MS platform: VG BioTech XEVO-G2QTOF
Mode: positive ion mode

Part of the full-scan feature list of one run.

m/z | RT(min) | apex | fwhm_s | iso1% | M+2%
111.019 | 3.09 | 1.9e2 | 18 | - | -
145.084 | 3.09 | 1.8e2 | 8 | - | -
193.145 | 3.09 | 1.4e2 | 9 | - | -
529.129 | 3.11 | 2.1e2 | 5 | - | -
171.101 | 3.11 | 1.6e2 | 9 | - | -
168.067 | 3.11 | 1.4e2 | 5 | - | -
398.199 | 3.12 | 6.9e2 | 8 | - | -
393.155 | 3.12 | 2.6e2 | 4 | - | -
183.067 | 3.12 | 2.3e2 | 9 | - | -
451.171 | 3.12 | 1.5e2 | 8 | - | -
707.193 | 3.12 | 1.5e2 | 8 | - | -
466.232 | 3.12 | 1.3e2 | 11 | - | -
419.134 | 3.13 | 5.0e2 | 3 | - | -
295.108 | 3.13 | 3.9e2 | 4 | - | -
391.102 | 3.13 | 2.2e2 | 9 | - | -
529.140 | 3.13 | 1.9e2 | 4 | - | -
217.155 | 3.13 | 1.6e2 | 4 | - | -
586.259 | 3.15 | 5.2e2 | 4 | - | -
211.103 | 3.15 | 2.6e2 | 6 | - | -
428.162 | 3.18 | 1.4e2 | 9 | - | -
402.184 | 3.19 | 5.9e2 | 6 | - | -
129.091 | 3.21 | 1.5e2 | 7 | - | -
145.028 | 3.22 | 7.8e2 | 4 | - | -
368.110 | 3.22 | 6.1e2 | 4 | - | -
495.216 | 3.22 | 5.5e2 | 10 | - | -
414.178 | 3.22 | 4.0e2 | 3 | - | -
176.070 | 3.22 | 3.1e2 | 14 | - | -
151.108 | 3.22 | 2.2e2 | 9 | - | -
387.190 | 3.22 | 1.7e2 | 9 | - | -
169.086 | 3.24 | 3.8e2 | 7 | - | -
173.133 | 3.24 | 2.5e2 | 6 | - | -
309.095 | 3.25 | 4.7e2 | 7 | - | -
85.028 | 3.27 | 4.9e2 | 5 | - | -
302.121 | 3.31 | 6.9e2 | 7 | - | -
141.091 | 3.31 | 2.6e2 | 16 | - | -
261.088 | 3.31 | 2.0e2 | 8 | - | -
169.048 | 3.31 | 1.7e2 | 13 | - | -
207.064 | 3.33 | 6.7e2 | 8 | - | -
359.171 | 3.33 | 5.1e2 | 10 | - | -
303.133 | 3.33 | 2.6e2 | 13 | - | -
